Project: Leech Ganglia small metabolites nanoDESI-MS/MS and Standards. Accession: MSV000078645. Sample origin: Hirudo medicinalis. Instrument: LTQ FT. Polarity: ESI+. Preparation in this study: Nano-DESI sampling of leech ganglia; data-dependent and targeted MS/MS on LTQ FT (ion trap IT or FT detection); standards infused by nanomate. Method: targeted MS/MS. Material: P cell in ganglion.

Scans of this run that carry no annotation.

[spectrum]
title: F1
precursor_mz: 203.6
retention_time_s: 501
84.8|8
95.0|3
107.0|3
111.0|3
119.0|3
120.0|7
121.0|4
128.9|7
131.0|7
133.0|7
143.0|6
144.0|3
145.0|4
147.0|14
156.9|27
157.9|5
158.9|16
159.9|4
161.0|16
161.9|16
167.0|3
172.9|15
174.9|61
175.9|5
182.9|3
184.9|100
186.0|9
194.1|4

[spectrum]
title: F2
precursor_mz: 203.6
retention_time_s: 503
84.9|10
95.0|3
105.0|2
107.0|3
110.9|4
119.0|4
119.9|11
121.0|4
122.0|2
128.9|10
130.8|7
133.0|8
142.9|6
145.0|4
147.0|14
156.9|27
158.0|7
158.9|14
160.0|5
161.0|15
161.9|17
167.0|3
172.9|17
174.9|62
175.9|6
185.0|100
186.0|10
187.0|4

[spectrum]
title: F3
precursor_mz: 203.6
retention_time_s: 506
84.8|10
95.0|3
105.0|3
107.0|3
109.0|3
111.0|4
119.0|4
119.9|10
121.0|4
128.9|9
130.9|5
132.9|9
143.0|7
145.0|4
147.0|16
156.9|25
157.9|6
158.9|14
160.0|4
161.0|19
161.9|14
172.9|16
174.9|66
176.0|5
184.9|100
186.0|9
187.0|4
194.0|3

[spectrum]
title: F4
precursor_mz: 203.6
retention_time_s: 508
84.8|12
95.0|3
105.0|3
107.0|3
110.9|3
119.0|4
120.0|11
121.0|3
128.9|11
130.9|7
133.0|9
142.9|7
144.0|3
145.1|4
146.9|16
156.9|28
157.9|6
158.9|14
160.0|4
161.0|18
161.9|18
167.0|3
172.9|18
174.9|63
176.0|6
184.9|100
185.9|10
186.9|4

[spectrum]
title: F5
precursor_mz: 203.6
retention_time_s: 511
84.9|8
105.0|3
107.0|3
111.0|3
119.0|3
120.0|8
120.9|4
129.0|9
131.0|6
132.9|7
142.9|6
144.0|2
144.9|5
146.9|16
156.9|28
158.0|7
158.9|15
160.0|4
161.0|18
161.8|18
172.9|18
173.9|3
174.9|60
176.0|6
185.0|100
185.9|8
187.1|3
194.0|4

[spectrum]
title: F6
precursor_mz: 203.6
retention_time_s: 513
84.9|9
95.0|3
107.0|3
109.0|3
110.9|3
114.9|2
119.0|4
119.9|9
121.0|4
128.9|9
130.9|7
132.9|7
143.0|7
144.0|2
145.0|5
146.9|15
156.9|27
158.0|5
158.9|15
160.0|4
161.0|17
161.9|19
172.9|18
174.9|67
176.0|6
184.9|100
185.9|9
187.0|3

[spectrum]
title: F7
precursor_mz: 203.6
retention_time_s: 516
84.8|12
95.0|3
107.0|3
109.1|3
111.0|4
119.0|4
120.0|13
121.0|5
121.9|3
129.0|11
130.9|7
132.9|9
143.0|7
145.0|6
146.9|16
156.9|29
158.0|6
158.9|16
159.9|4
161.0|18
161.9|18
172.9|20
173.9|3
174.9|69
176.0|6
184.9|100
185.9|10
187.0|3

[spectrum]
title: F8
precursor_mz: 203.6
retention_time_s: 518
84.8|9
95.0|3
105.0|3
107.0|3
111.0|3
119.0|4
119.9|8
121.1|5
128.9|9
130.9|7
132.9|9
142.9|6
144.9|5
146.9|16
156.9|29
158.0|4
158.9|17
160.0|4
161.0|19
161.9|17
172.8|17
174.9|71
176.0|4
180.0|3
182.5|3
184.9|100
185.9|8
194.1|4

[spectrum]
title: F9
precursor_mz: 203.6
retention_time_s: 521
84.8|8
95.0|3
114.9|3
118.9|3
120.0|7
121.0|4
129.0|8
130.0|3
131.0|8
132.9|6
143.0|5
143.9|3
145.0|6
146.9|14
156.9|28
157.9|5
158.9|16
159.9|4
161.0|15
161.9|21
166.9|3
172.9|18
174.9|62
176.0|5
182.8|4
184.9|100
186.0|7
194.2|5

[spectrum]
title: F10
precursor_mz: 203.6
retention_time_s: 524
84.8|6
107.0|3
114.8|3
119.0|4
119.9|6
121.0|5
128.9|8
130.9|7
133.0|8
143.0|5
144.0|3
145.0|5
147.0|13
156.9|28
157.9|5
158.9|16
159.9|3
160.9|16
161.9|19
167.0|4
172.9|16
174.9|58
176.0|4
179.9|2
182.5|3
185.0|100
185.9|7
194.0|3

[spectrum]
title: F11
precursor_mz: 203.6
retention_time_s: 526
84.8|7
95.0|3
107.0|3
111.0|2
119.0|3
120.0|6
121.0|4
128.9|8
131.0|6
133.0|7
143.0|5
144.0|3
144.9|5
146.9|14
156.9|26
158.1|5
159.0|16
159.9|4
161.0|14
161.9|17
172.8|15
174.9|57
176.0|5
182.5|2
184.9|100
186.0|8
194.0|3
194.7|2

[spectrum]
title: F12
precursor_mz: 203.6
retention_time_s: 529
84.8|8
103.9|3
110.9|3
119.0|3
119.9|8
121.1|4
128.9|8
130.9|7
132.9|6
142.9|6
144.0|3
145.0|5
146.9|13
156.9|28
157.9|5
158.9|15
159.9|4
161.0|15
161.9|17
172.9|14
173.9|3
174.9|55
175.9|4
182.7|5
184.9|100
186.0|9
186.9|3
194.0|3

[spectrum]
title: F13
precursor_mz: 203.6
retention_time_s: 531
84.9|10
95.0|3
103.9|2
107.0|3
110.9|3
119.0|4
119.9|7
121.0|4
129.0|8
131.0|6
132.9|7
142.9|6
143.9|3
145.0|5
146.9|13
156.9|28
157.9|7
158.9|17
159.9|4
161.0|16
161.9|16
172.9|16
174.9|62
176.0|5
182.7|3
185.0|100
185.9|8
187.0|3

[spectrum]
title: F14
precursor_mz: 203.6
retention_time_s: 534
84.8|10
104.0|3
119.0|4
120.0|9
121.1|3
129.0|9
131.0|6
132.9|6
142.9|5
144.0|3
145.0|6
146.9|12
156.9|27
158.1|7
159.0|15
160.0|4
161.0|15
161.9|19
167.0|3
172.9|17
174.0|3
174.9|59
176.0|5
182.8|3
184.9|100
185.9|10
187.0|3
194.0|3

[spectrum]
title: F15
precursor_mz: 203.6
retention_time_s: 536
84.8|9
95.0|3
107.0|3
119.0|4
120.0|8
121.0|4
122.0|3
129.0|8
130.9|8
132.9|7
143.0|6
144.0|3
144.9|5
146.9|15
156.9|29
157.9|6
158.9|16
160.0|4
161.0|16
162.0|16
172.9|17
174.0|3
174.9|63
176.0|5
182.9|3
184.9|100
185.9|10
187.0|3

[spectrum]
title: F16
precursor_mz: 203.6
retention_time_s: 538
84.8|9
95.0|3
107.0|3
119.0|3
120.0|9
121.0|4
128.9|9
131.0|8
133.1|8
142.9|6
144.0|4
144.9|6
147.1|14
156.9|28
157.9|6
158.9|17
160.0|4
161.0|16
162.0|19
172.9|18
173.9|3
174.9|55
176.0|5
182.9|3
184.9|100
185.9|9
194.1|3
194.6|3

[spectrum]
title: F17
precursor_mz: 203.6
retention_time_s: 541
84.9|8
94.9|3
105.0|3
107.0|3
110.9|3
119.0|4
120.0|8
121.0|4
128.9|10
130.9|7
132.9|6
143.0|6
144.9|6
146.9|15
156.9|30
158.0|6
158.9|16
159.9|4
161.0|17
161.9|18
167.0|3
172.8|15
174.9|65
175.9|5
184.9|100
185.9|9
187.1|3
194.0|3

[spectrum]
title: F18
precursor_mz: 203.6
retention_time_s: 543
84.9|7
95.0|3
107.0|3
119.0|3
120.0|6
121.0|4
128.9|9
129.9|3
130.9|9
133.0|8
143.0|6
144.9|6
147.0|13
156.9|31
157.9|7
158.9|16
159.9|4
161.0|15
161.8|20
167.0|3
172.9|17
174.9|58
175.9|4
182.4|3
182.9|3
184.9|100
185.9|9
194.1|3

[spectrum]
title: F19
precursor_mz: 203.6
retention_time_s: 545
84.8|8
94.9|3
105.0|3
106.9|3
111.0|2
118.9|4
120.0|8
121.0|5
128.9|8
130.0|2
131.0|7
132.9|8
142.9|6
145.0|6
147.0|14
156.9|25
157.9|5
158.9|16
160.0|3
161.0|16
161.9|17
172.9|16
174.9|64
176.0|4
184.9|100
185.9|6
187.0|2
194.0|3

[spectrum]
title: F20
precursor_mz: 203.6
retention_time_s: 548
84.9|9
94.9|3
104.9|2
111.0|3
114.9|2
118.9|4
119.9|8
120.9|4
128.9|8
130.9|7
132.9|8
143.0|6
145.0|4
147.0|15
156.9|28
157.9|4
158.9|18
160.0|4
161.0|15
161.9|17
167.0|3
172.9|16
175.0|61
176.1|4
182.5|2
184.9|100
186.0|8
194.0|3

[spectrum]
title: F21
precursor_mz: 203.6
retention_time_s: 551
84.9|9
118.9|4
119.9|9
121.0|5
128.9|8
130.0|2
130.9|7
133.0|6
143.0|6
144.0|3
145.0|5
146.9|13
156.9|28
157.9|7
158.9|17
160.0|4
161.0|16
161.9|19
162.9|2
172.9|16
174.0|3
175.0|61
176.1|4
183.1|3
184.9|100
185.9|10
187.0|3
194.1|2

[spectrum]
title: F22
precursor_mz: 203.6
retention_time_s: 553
84.9|8
95.0|3
106.9|2
110.9|3
114.9|2
118.9|4
119.9|8
121.0|4
128.9|8
130.9|7
132.9|7
142.9|6
143.9|3
145.0|5
147.0|14
156.9|30
157.9|6
159.0|16
159.9|4
160.9|18
161.8|17
172.9|16
173.9|3
174.9|66
176.1|5
185.0|100
186.0|8
194.0|3

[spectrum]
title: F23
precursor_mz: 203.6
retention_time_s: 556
84.9|10
105.0|3
107.0|3
111.0|4
119.0|4
119.9|12
121.0|5
128.9|10
130.9|5
133.0|9
143.1|6
145.0|4
146.9|12
156.9|27
158.1|6
158.9|15
160.0|4
161.0|17
161.9|16
167.0|3
173.0|20
174.0|2
174.9|57
175.9|7
182.9|3
184.9|100
185.9|11
187.1|4

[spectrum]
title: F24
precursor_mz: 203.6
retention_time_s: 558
84.9|11
95.0|4
105.0|2
106.9|3
110.9|4
119.0|4
119.9|11
121.0|4
128.9|8
131.0|7
132.9|8
142.9|7
145.0|4
146.9|15
156.9|28
158.0|5
159.0|14
160.0|4
161.0|18
161.9|16
167.1|3
172.9|17
175.0|68
176.1|6
182.9|2
184.9|100
185.9|8
187.1|2

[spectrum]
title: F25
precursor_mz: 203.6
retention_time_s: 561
84.8|12
95.0|3
107.0|3
110.9|3
114.9|3
118.9|4
120.0|10
121.0|4
128.9|9
131.0|7
133.0|7
143.0|6
145.0|5
147.0|15
156.9|29
158.0|6
158.9|16
160.0|3
161.0|18
161.9|18
167.1|3
172.9|19
174.0|2
175.0|63
176.0|7
185.0|100
185.9|9
186.9|3

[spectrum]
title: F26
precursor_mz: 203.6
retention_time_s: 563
84.8|10
95.0|4
105.0|3
107.0|3
111.0|4
119.0|4
119.9|12
120.9|4
129.0|9
131.0|6
132.9|8
142.9|8
143.9|3
145.0|5
146.9|14
156.9|29
158.0|6
158.9|15
160.0|4
160.9|16
162.0|19
172.9|21
174.9|55
176.0|6
182.9|4
184.9|100
185.9|11
187.0|3

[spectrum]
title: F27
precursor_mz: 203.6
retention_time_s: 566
84.8|10
95.0|3
104.9|3
107.0|3
109.0|2
111.0|3
119.0|5
119.9|10
120.9|6
129.0|10
130.9|7
132.9|9
142.9|6
144.0|3
145.0|5
147.0|16
156.9|27
158.0|6
158.9|16
159.9|3
161.0|17
161.9|16
172.9|18
174.9|70
175.9|7
185.0|100
185.9|9
187.1|3

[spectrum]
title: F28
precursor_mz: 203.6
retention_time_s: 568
84.8|9
95.0|4
105.0|2
107.0|3
108.9|3
111.0|4
119.0|4
119.9|9
121.0|5
128.9|10
131.0|6
133.0|9
143.0|7
144.9|4
146.9|19
156.9|30
158.0|6
158.9|17
160.0|3
161.0|20
161.9|17
167.0|3
172.9|17
175.0|74
176.0|5
185.0|100
185.9|8
187.1|3

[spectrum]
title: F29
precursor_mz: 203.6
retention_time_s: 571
84.8|8
95.0|3
107.0|3
110.9|3
114.9|3
119.0|4
120.0|8
121.0|4
128.9|8
130.8|8
132.9|7
143.0|6
143.9|3
145.0|4
146.9|16
156.9|30
158.0|5
158.9|16
160.0|4
161.0|18
161.9|20
172.9|18
174.0|2
174.9|68
176.0|5
184.9|100
186.0|8
187.0|3

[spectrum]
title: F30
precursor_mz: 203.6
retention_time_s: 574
84.9|9
95.0|3
105.0|2
107.0|3
111.0|3
119.0|4
120.0|8
121.1|4
128.9|9
131.0|7
132.9|8
143.0|7
143.9|3
144.9|4
146.9|14
156.9|28
158.0|6
158.9|15
160.0|3
161.0|19
161.9|16
167.1|3
172.9|16
174.9|59
175.9|5
184.9|100
185.9|9
194.1|2

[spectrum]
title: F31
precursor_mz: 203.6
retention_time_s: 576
84.9|12
95.0|3
105.0|3
107.0|4
110.9|4
114.9|3
119.0|4
119.9|11
121.0|4
128.9|8
130.9|7
133.0|8
142.9|8
144.0|3
144.9|4
147.0|15
156.9|30
158.0|6
158.9|16
160.0|4
161.0|18
161.9|21
172.9|22
174.9|71
176.0|6
184.9|100
185.9|11
187.0|3

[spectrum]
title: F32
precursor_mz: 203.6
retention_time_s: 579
84.8|9
95.0|3
105.0|3
106.9|3
109.0|2
111.0|3
118.9|4
119.8|9
121.0|5
129.0|11
131.0|7
132.9|8
142.9|7
144.9|5
147.0|15
156.9|27
158.0|6
158.9|15
159.9|4
161.0|19
161.9|18
172.9|15
174.0|3
174.9|62
176.0|4
185.0|100
185.9|9
187.1|3

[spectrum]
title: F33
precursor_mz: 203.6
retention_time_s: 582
84.9|8
94.9|3
107.0|3
114.9|3
119.0|4
119.9|7
120.9|4
129.0|8
131.0|7
132.9|7
143.0|5
145.0|5
147.0|16
156.9|29
158.0|6
158.9|17
160.0|4
161.0|15
161.9|21
167.0|3
172.9|17
173.9|3
174.9|56
176.0|4
182.9|3
185.0|100
185.9|9
187.0|3

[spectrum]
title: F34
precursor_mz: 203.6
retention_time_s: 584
84.9|8
95.0|3
107.0|3
114.9|3
119.0|4
119.9|6
120.9|4
128.9|8
131.0|9
133.0|7
143.0|6
144.0|3
144.9|6
146.9|14
156.9|28
157.9|6
158.9|19
159.9|4
161.0|16
161.9|20
172.8|18
174.9|52
175.9|5
182.5|3
184.9|100
185.9|8
194.0|3
194.7|3

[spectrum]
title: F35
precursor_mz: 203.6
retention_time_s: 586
84.8|9
95.0|3
105.0|3
106.9|3
119.0|3
120.0|8
121.0|4
128.9|8
130.9|8
133.0|7
143.0|5
144.0|3
145.0|6
147.0|14
156.9|29
158.0|6
158.9|17
159.9|3
161.0|16
161.9|18
172.8|18
174.9|52
176.0|6
182.9|3
185.0|100
186.0|9
187.0|3
194.1|3

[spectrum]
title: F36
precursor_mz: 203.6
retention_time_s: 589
84.8|10
95.0|3
107.0|3
110.9|3
119.0|3
120.0|8
120.9|4
128.9|8
130.9|6
133.0|6
135.0|3
143.0|6
144.0|3
144.9|6
147.0|14
156.9|27
157.9|6
158.9|14
159.9|4
161.0|16
161.9|14
172.9|17
174.0|3
174.9|58
176.0|4
185.0|100
186.0|9
194.0|3

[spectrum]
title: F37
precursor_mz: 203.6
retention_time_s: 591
84.8|7
95.0|4
105.0|3
107.0|3
110.9|3
119.0|4
120.0|6
121.0|5
129.0|8
131.0|8
133.0|8
142.9|5
145.0|5
147.0|16
156.9|28
158.0|4
158.9|16
160.0|3
161.0|18
161.9|19
167.0|3
172.8|18
174.9|63
176.0|4
182.5|3
184.9|100
185.9|6
194.0|4

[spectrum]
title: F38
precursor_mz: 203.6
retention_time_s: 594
84.8|7
95.0|3
107.0|3
114.8|3
119.0|3
120.0|6
121.0|4
128.9|8
130.9|9
132.9|6
143.0|5
143.9|3
145.0|6
147.0|12
156.9|26
158.0|6
158.9|16
160.0|4
161.0|16
161.9|20
167.0|3
172.8|19
174.9|55
176.0|3
184.9|100
186.0|8
187.1|3
194.2|5

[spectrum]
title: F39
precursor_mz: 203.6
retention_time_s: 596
84.9|9
95.0|3
107.0|3
108.9|2
114.9|3
119.0|3
119.9|9
121.0|4
128.9|9
130.9|7
132.9|7
142.9|5
143.9|2
145.0|5
147.0|14
156.9|26
157.9|6
159.0|17
159.9|4
161.0|17
161.9|17
172.9|18
174.9|63
176.0|5
184.9|100
185.9|10
187.0|3
194.2|5

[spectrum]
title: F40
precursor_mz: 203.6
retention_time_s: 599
84.9|8
95.0|3
107.0|3
111.0|3
119.0|3
119.9|7
121.0|5
128.9|9
130.9|7
133.0|7
142.9|5
145.0|5
146.9|14
157.0|28
157.9|4
158.9|15
160.0|4
161.0|15
161.8|18
167.0|3
172.9|16
174.9|59
176.0|5
182.5|3
184.9|100
186.0|8
187.0|3
194.0|4

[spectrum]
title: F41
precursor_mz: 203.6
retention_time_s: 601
84.9|8
94.9|3
110.9|3
119.0|4
120.0|7
121.0|6
129.0|8
130.9|7
133.0|7
142.9|6
144.0|4
144.9|6
146.9|14
156.9|29
157.9|6
158.9|16
159.9|4
161.0|16
161.9|18
167.0|3
172.9|17
173.9|3
174.9|54
176.0|4
182.6|3
184.9|100
185.9|10
194.0|4

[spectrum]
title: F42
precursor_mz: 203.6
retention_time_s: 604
84.8|8
107.0|3
114.9|3
119.0|3
119.9|9
121.1|4
128.9|7
130.9|9
132.9|7
143.0|5
144.0|3
144.9|5
147.0|13
156.9|27
157.9|5
158.9|18
159.9|4
161.0|16
161.9|19
162.9|3
167.0|3
172.8|20
174.9|56
176.0|4
184.9|100
185.9|8
187.1|3
194.1|3

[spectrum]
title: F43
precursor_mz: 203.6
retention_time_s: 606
84.8|7
95.0|3
107.0|3
111.0|3
114.9|3
119.0|3
120.0|7
121.0|5
128.9|8
130.9|9
132.9|7
142.9|6
144.0|3
144.9|5
147.0|14
156.9|27
157.9|4
158.9|16
159.9|4
161.0|17
161.9|19
167.0|3
172.9|18
174.9|64
176.0|4
184.9|100
185.9|7
194.0|3

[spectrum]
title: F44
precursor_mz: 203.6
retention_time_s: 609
84.8|9
95.0|3
107.0|3
114.9|2
117.0|2
119.0|3
120.0|10
121.0|4
128.9|9
131.0|7
133.0|8
143.0|5
143.9|3
145.0|5
147.0|12
156.9|29
157.9|6
158.9|15
160.0|4
161.0|16
161.9|19
167.0|2
172.9|16
174.9|59
176.0|5
185.0|100
185.9|9
187.0|3

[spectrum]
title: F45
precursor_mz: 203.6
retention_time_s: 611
84.8|9
94.8|3
107.0|3
111.0|3
119.0|4
120.0|8
121.0|4
129.0|9
130.9|8
132.9|9
142.9|6
143.9|3
144.9|5
146.9|15
156.9|30
157.9|6
158.9|17
159.9|4
161.0|15
161.9|20
172.9|16
174.9|60
175.9|5
182.8|4
184.9|100
185.9|10
187.1|3
194.1|3

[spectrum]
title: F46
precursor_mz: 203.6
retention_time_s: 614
84.9|6
95.0|3
107.0|2
114.9|2
119.0|3
119.9|6
121.1|3
128.8|8
130.9|8
133.0|7
143.0|5
144.0|3
145.0|6
146.9|12
156.9|29
158.0|6
158.9|17
160.0|4
161.0|15
161.9|19
167.0|3
172.8|17
174.9|54
175.9|4
182.5|3
184.9|100
185.9|8
194.1|4

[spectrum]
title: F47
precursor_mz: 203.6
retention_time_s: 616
84.8|9
95.0|3
105.0|3
114.9|3
118.9|3
120.0|7
121.1|4
128.9|8
130.9|8
133.0|8
142.9|6
143.9|3
145.0|7
146.9|14
156.9|28
158.0|7
158.9|17
159.9|5
161.0|15
161.9|18
172.8|15
174.9|60
175.9|6
182.9|5
184.9|100
185.9|10
191.7|3
194.0|4

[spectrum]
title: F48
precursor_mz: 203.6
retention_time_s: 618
84.9|8
114.9|3
119.0|3
119.9|8
121.0|4
128.9|9
130.9|8
133.0|6
142.9|5
144.0|2
144.9|6
146.9|14
156.9|29
157.9|5
158.9|18
160.0|6
161.0|15
161.8|19
162.9|3
166.9|3
172.9|18
174.9|56
176.0|5
182.8|3
184.9|100
185.9|9
187.0|2
194.0|5

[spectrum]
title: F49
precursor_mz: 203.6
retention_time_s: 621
84.8|8
95.0|3
114.8|3
119.0|3
120.0|7
120.9|5
128.9|8
129.9|3
131.0|7
133.0|5
143.0|5
143.9|3
144.9|6
147.0|13
156.9|29
157.9|6
158.9|15
159.9|4
160.9|15
161.9|20
172.9|18
174.9|57
176.0|4
182.9|4
184.9|100
186.0|7
187.0|3
194.0|3

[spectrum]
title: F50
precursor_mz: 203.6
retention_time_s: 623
84.8|8
111.0|3
119.0|4
120.0|7
120.9|3
128.9|8
130.0|2
131.0|7
132.9|7
143.0|6
144.0|3
145.0|5
147.0|14
156.9|28
157.9|5
158.9|16
159.9|4
160.9|16
161.8|18
172.9|17
174.9|53
176.0|4
182.5|3
185.0|100
185.9|7
187.1|3
191.5|3
194.0|4

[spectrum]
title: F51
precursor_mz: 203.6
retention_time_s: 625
84.8|13
104.0|3
107.0|3
119.0|4
119.9|11
121.0|4
122.0|3
128.9|9
131.0|7
133.0|7
143.0|8
145.0|6
147.0|14
156.9|30
157.9|7
158.9|15
159.9|4
161.0|18
162.0|16
167.1|3
172.9|21
174.0|3
174.9|60
176.1|6
183.1|3
184.9|100
186.0|12
186.9|4
